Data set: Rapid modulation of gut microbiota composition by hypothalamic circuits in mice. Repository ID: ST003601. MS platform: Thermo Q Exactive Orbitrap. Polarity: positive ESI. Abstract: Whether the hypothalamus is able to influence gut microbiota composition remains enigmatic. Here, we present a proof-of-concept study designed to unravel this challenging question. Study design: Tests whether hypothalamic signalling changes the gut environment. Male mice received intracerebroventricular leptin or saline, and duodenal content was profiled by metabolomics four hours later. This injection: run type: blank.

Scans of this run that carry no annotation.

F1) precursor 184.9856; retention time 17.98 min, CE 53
* 54.9138 = 16
* 57.9259 = 17
* 64.0505 = 23
* 75.0757 = 100
* 90.9074 = 19
* 92.0038 = 25
* 139.9380 = 20

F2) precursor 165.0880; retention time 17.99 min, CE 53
* 60.0568 = 33
* 77.0913 = 25
* 89.0679 = 34
* 118.0792 = 100
* 130.0800 = 13
* 165.0870 = 22

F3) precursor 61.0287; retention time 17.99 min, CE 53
* 54.5746 = 22
* 61.0287 = 100

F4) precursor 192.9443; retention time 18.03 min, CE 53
* 59.7146 = 75
* 60.2457 = 65
* 63.7267 = 64
* 81.9750 = 76
* 126.8104 = 76
* 129.0217 = 91
* 148.4166 = 84
* 170.8178 = 100

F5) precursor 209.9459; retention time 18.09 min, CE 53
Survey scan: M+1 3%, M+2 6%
* 53.6893 = 77
* 53.7536 = 74
* 56.3825 = 73
* 61.5347 = 78
* 66.3028 = 89
* 74.5341 = 80
* 74.5697 = 100
* 81.6408 = 83
* 94.1239 = 99
* 134.0537 = 96

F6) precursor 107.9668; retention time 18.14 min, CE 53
* 69.4389 = 100
* 89.6090 = 91

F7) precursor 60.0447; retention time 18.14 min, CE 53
* 60.0447 = 8
* 60.0560 = 2
* 60.0811 = 100

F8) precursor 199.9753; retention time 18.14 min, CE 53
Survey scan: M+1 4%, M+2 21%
* 62.2813 = 78
* 71.2380 = 88
* 86.0424 = 100
* 109.5450 = 89
* 141.5786 = 85
* 173.8708 = 91

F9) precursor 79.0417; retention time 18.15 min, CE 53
* 52.0186 = 100
* 53.0026 = 8
* 54.1845 = 6
* 60.9104 = 6
* 61.0111 = 7
* 63.9980 = 18
* 64.3535 = 7
* 67.2078 = 6
* 77.1695 = 6

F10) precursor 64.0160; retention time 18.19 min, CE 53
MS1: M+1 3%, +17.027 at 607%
* 63.4493 = 40
* 64.0183 = 100
* 64.0390 = 37

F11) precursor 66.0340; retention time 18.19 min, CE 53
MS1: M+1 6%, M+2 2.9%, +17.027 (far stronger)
* 51.1890 = 3
* 52.3098 = 3
* 66.0341 = 100

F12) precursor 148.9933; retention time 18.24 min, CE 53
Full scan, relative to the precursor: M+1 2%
* 62.7907 = 86
* 69.1563 = 83
* 79.5889 = 82
* 84.4289 = 83
* 96.5146 = 84
* 107.9665 = 100
* 121.3159 = 79

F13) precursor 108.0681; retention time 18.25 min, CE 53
* 59.1156 = 70
* 67.7234 = 66
* 74.8841 = 79
* 75.3688 = 76
* 80.2941 = 79
* 83.4310 = 71
* 92.0027 = 100
* 105.3343 = 96

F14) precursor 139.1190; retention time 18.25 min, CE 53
* 52.9424 = 56
* 65.9789 = 69
* 73.9335 = 63
* 92.1104 = 100
* 114.0920 = 65
* 115.9801 = 75

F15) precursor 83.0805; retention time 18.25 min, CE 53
* 58.3751 = 89
* 61.7431 = 79
* 71.6775 = 88
* 74.0962 = 100

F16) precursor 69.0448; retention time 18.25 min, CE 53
* 65.9434 = 2
* 69.0449 = 100

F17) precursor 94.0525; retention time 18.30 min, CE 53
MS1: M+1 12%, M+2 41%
* 52.0187 = 76
* 53.0264 = 78
* 65.0015 = 68
* 94.0524 = 100

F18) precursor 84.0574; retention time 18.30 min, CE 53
* 56.0498 = 55
* 62.0086 = 48
* 84.0558 = 100

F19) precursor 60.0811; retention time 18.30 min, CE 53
* 58.8938 = 1
* 60.0447 = 8
* 60.0558 = 2
* 60.0811 = 100

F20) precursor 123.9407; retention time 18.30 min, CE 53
* 77.0913 = 100
* 78.0255 = 34
* 83.9665 = 37
* 91.0830 = 36
* 98.9997 = 36

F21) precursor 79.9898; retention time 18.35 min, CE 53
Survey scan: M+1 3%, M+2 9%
* 59.4360 = 100

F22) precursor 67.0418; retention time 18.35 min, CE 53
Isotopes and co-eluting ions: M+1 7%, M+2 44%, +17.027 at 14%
* 60.9947 = 100

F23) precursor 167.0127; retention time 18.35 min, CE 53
* 71.5665 = 85
* 131.0464 = 100
* 136.0028 = 96

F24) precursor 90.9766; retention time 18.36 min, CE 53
* 68.9049 = 40
* 72.5501 = 38
* 73.0844 = 100
* 73.6499 = 43
* 82.5389 = 42

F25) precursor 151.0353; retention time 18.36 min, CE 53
* 55.1582 = 69
* 71.2165 = 81
* 109.8665 = 92
* 116.2458 = 93
* 116.7632 = 88
* 139.9094 = 100
* 144.0606 = 89

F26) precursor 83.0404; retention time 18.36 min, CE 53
* 52.3074 = 93
* 54.4934 = 100
* 61.5838 = 90
* 68.6727 = 88
* 69.8012 = 88

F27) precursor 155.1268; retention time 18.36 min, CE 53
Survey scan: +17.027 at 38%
* 74.9297 = 9
* 90.0947 = 100
* 114.0914 = 22
* 137.1037 = 15

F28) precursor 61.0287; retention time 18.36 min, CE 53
* 50.7718 = 29
* 61.0286 = 100

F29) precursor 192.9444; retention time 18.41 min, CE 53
* 51.3404 = 90
* 63.2736 = 90
* 64.6954 = 76
* 140.0056 = 91
* 155.5088 = 100
* 160.9113 = 92

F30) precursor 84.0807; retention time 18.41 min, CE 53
* 56.0496 = 24
* 84.0809 = 100

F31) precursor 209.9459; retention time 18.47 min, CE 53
* 53.3558 = 62
* 67.6342 = 72
* 92.0026 = 95
* 114.2541 = 78
* 122.8847 = 73
* 166.5243 = 76
* 181.1101 = 100

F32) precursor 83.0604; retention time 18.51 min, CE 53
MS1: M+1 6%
* 56.0498 = 100

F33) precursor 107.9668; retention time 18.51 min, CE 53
* 54.3689 = 82
* 69.3000 = 100
* 84.7924 = 92
* 91.7575 = 90
* 99.1750 = 89

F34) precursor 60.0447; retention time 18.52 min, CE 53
* 60.0447 = 8
* 60.0559 = 1
* 60.0811 = 100

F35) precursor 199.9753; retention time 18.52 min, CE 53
* 90.9768 = 83
* 189.7710 = 80
* 195.1729 = 100

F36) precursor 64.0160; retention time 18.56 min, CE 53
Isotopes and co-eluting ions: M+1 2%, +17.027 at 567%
* 51.7462 = 59
* 59.1759 = 63
* 64.0184 = 100

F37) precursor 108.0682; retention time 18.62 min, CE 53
* 60.3732 = 52
* 63.7628 = 61
* 65.3656 = 66
* 67.0416 = 100
* 75.3713 = 59
* 77.4687 = 60
* 92.0003 = 85

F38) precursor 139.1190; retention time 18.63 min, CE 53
* 52.4059 = 34
* 54.2133 = 49
* 62.4307 = 32
* 62.9727 = 37
* 65.8436 = 35
* 86.6897 = 40
* 91.6608 = 33
* 92.1103 = 100
* 92.2976 = 40

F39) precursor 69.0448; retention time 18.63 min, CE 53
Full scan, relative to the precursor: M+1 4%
* 51.7645 = 2
* 69.0449 = 100

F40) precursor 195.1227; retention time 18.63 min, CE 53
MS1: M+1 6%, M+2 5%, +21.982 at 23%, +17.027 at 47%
* 51.1969 = 53
* 86.6922 = 68
* 89.0598 = 100
* 89.6765 = 74
* 103.3748 = 67
* 131.2174 = 71

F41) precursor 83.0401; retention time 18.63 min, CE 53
* 57.9019 = 79
* 60.3384 = 100
* 68.5158 = 82

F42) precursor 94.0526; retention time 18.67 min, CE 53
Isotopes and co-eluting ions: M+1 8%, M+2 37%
* 52.0186 = 100
* 57.6622 = 62
* 64.5871 = 68

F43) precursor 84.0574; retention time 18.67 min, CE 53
* 56.0499 = 44
* 84.0556 = 100

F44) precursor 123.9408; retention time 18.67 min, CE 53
* 77.0913 = 100
* 109.0520 = 62

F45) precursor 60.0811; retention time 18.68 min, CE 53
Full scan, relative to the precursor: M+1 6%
* 60.0447 = 8
* 60.0560 = 1
* 60.0811 = 100

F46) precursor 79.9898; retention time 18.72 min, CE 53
* 55.4007 = 80
* 56.2894 = 77
* 57.2797 = 84
* 60.8108 = 89
* 66.1255 = 82
* 66.8801 = 92
* 77.3532 = 100

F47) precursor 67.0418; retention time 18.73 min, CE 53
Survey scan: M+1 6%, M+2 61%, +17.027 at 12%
* 50.6014 = 73
* 57.2638 = 100

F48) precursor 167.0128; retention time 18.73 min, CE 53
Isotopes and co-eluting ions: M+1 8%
* 55.0967 = 98
* 63.5095 = 70
* 64.6093 = 79
* 72.7480 = 91
* 82.6112 = 100
* 84.6159 = 77
* 106.6840 = 84
* 148.7810 = 81
* 151.8080 = 83

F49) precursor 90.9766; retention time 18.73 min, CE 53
* 70.0117 = 40
* 73.0842 = 100
* 85.6787 = 44

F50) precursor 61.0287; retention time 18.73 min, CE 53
* 61.0289 = 38
* 61.0401 = 39
* 61.0844 = 100
* 61.0872 = 14

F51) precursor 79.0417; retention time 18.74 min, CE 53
* 52.0186 = 100
* 61.0111 = 5
* 63.9980 = 14
* 68.3022 = 6
* 76.3137 = 5
* 79.0421 = 7

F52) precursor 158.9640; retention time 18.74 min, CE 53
* 59.9584 = 64
* 100.8611 = 67
* 114.0664 = 100

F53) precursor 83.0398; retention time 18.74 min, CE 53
* 78.3257 = 100

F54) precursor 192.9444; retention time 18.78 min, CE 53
* 50.6570 = 73
* 55.7820 = 79
* 76.2574 = 75
* 84.2427 = 86
* 90.7208 = 100
* 97.0828 = 95
* 111.9033 = 91

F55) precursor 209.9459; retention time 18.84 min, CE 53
* 51.9976 = 78
* 92.0013 = 98
* 109.7411 = 95
* 123.8158 = 92
* 128.3994 = 87
* 137.4009 = 99
* 139.0235 = 87
* 154.6711 = 100

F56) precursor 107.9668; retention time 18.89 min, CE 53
* 51.4021 = 90
* 53.5829 = 77
* 58.1507 = 100

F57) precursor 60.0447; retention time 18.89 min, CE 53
* 60.0447 = 8
* 60.0559 = 1
* 60.0811 = 100

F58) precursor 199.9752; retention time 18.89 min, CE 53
* 56.9767 = 74
* 66.0964 = 100
* 90.0724 = 80
* 112.1193 = 75
* 177.1505 = 98

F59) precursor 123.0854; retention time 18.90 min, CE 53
* 80.0497 = 23
* 92.0008 = 15
* 96.0747 = 11
* 123.0855 = 100

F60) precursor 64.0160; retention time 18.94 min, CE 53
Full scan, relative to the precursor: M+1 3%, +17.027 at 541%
* 59.5404 = 37
* 64.0183 = 100

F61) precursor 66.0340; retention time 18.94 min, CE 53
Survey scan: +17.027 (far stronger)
* 66.0341 = 100

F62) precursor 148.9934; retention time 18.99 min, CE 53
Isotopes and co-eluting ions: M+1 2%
* 50.1133 = 52
* 63.2195 = 63
* 68.6340 = 59
* 84.9574 = 68
* 101.5751 = 78
* 107.9670 = 100
* 130.0965 = 70
* 142.5057 = 75

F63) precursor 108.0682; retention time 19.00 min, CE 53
* 50.5182 = 80
* 52.0382 = 100
* 53.0651 = 96
* 59.1650 = 93
* 91.6649 = 91

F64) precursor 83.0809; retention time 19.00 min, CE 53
* 51.7811 = 73
* 63.4788 = 77
* 65.3264 = 73
* 66.1608 = 75
* 70.1086 = 90
* 76.0043 = 100
* 76.0597 = 93

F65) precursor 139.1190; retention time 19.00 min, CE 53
* 70.0654 = 35
* 85.0420 = 36
* 92.0018 = 54
* 92.1106 = 100
* 121.0404 = 49
* 137.0667 = 35

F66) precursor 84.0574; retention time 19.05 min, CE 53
* 56.0498 = 61
* 84.0559 = 100

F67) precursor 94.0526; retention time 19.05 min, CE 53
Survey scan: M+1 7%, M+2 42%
* 50.4774 = 85
* 50.6721 = 79
* 52.0186 = 100
* 53.0265 = 79
* 54.6285 = 78

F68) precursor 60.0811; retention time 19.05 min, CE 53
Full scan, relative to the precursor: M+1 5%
* 60.0447 = 8
* 60.0559 = 2
* 60.0811 = 100

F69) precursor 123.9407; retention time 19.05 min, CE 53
* 66.9390 = 41
* 68.9880 = 41
* 77.0913 = 100

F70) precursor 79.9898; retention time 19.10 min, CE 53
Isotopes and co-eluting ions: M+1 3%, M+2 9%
* 58.1187 = 95
* 58.1599 = 100
* 60.0488 = 87
* 62.2501 = 86
* 64.8102 = 98

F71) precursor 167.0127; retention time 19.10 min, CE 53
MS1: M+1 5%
* 50.2338 = 68
* 57.4117 = 79
* 83.8732 = 100
* 84.1621 = 81
* 84.9598 = 100
* 116.2846 = 78

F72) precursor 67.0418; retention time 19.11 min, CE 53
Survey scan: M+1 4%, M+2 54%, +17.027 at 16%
* 58.3556 = 73
* 62.8186 = 74
* 67.0417 = 100

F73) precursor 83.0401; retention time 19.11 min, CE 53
* 83.0604 = 100

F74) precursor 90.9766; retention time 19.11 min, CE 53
* 55.5798 = 55
* 57.2640 = 73
* 65.3649 = 67
* 66.5442 = 62
* 66.6826 = 72
* 70.4076 = 64
* 73.0841 = 100
* 73.5922 = 63
* 84.3626 = 66

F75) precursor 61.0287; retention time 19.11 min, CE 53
* 56.9928 = 37
* 57.3596 = 46
* 58.6037 = 37
* 61.0286 = 100

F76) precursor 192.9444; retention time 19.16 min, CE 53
* 92.0028 = 100
* 121.0791 = 78
* 166.9145 = 94
* 171.1768 = 89

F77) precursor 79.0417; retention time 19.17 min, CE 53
* 52.0186 = 100
* 63.9980 = 22

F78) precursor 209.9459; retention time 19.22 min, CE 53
* 54.3982 = 42
* 80.4529 = 48
* 90.7354 = 44
* 92.0024 = 100
* 165.3362 = 54

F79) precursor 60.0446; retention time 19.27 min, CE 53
* 60.0447 = 8
* 60.0560 = 1
* 60.0811 = 100

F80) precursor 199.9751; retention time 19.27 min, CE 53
* 60.1331 = 72
* 62.4353 = 100
* 75.5959 = 83
* 79.6831 = 77
* 92.0050 = 92
* 106.1469 = 75
* 181.5773 = 89

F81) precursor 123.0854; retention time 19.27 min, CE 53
* 80.0495 = 26
* 92.0047 = 21
* 95.0605 = 13
* 123.0855 = 100

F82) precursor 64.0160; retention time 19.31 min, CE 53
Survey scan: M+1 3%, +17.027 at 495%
* 53.0196 = 32
* 53.3877 = 29
* 55.0112 = 39
* 59.2893 = 30
* 64.0184 = 100

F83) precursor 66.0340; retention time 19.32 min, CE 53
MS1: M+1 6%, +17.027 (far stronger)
* 59.2792 = 4
* 60.8877 = 3
* 63.8973 = 3
* 66.0340 = 100

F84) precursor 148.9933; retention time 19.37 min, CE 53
* 56.9595 = 67
* 94.0640 = 100
* 108.9740 = 92

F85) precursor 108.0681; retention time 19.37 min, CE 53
* 51.5985 = 71
* 56.2846 = 77
* 57.6546 = 77
* 58.7326 = 70
* 60.1975 = 81
* 60.6351 = 84
* 70.4703 = 75
* 73.8999 = 88
* 80.1725 = 85
* 92.0033 = 100
* 97.9766 = 96
* 99.5682 = 94

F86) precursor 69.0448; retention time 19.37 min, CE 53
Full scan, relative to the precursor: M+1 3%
* 56.4918 = 2
* 69.0449 = 100

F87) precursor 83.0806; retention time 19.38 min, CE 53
* 56.2757 = 93
* 61.4012 = 100

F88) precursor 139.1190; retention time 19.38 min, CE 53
* 59.7682 = 40
* 64.2084 = 44
* 64.7635 = 40
* 69.6818 = 38
* 86.6851 = 46
* 92.0022 = 44
* 92.1102 = 100
* 96.7668 = 47
* 112.3753 = 41

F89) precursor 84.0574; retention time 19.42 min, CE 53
* 56.0499 = 77
* 84.0557 = 100

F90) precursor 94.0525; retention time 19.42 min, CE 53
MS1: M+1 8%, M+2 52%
* 51.3734 = 52
* 52.0187 = 100
* 86.5343 = 49

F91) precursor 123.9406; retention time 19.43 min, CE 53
* 57.3890 = 26
* 60.2660 = 26
* 77.0913 = 100
* 95.7039 = 30
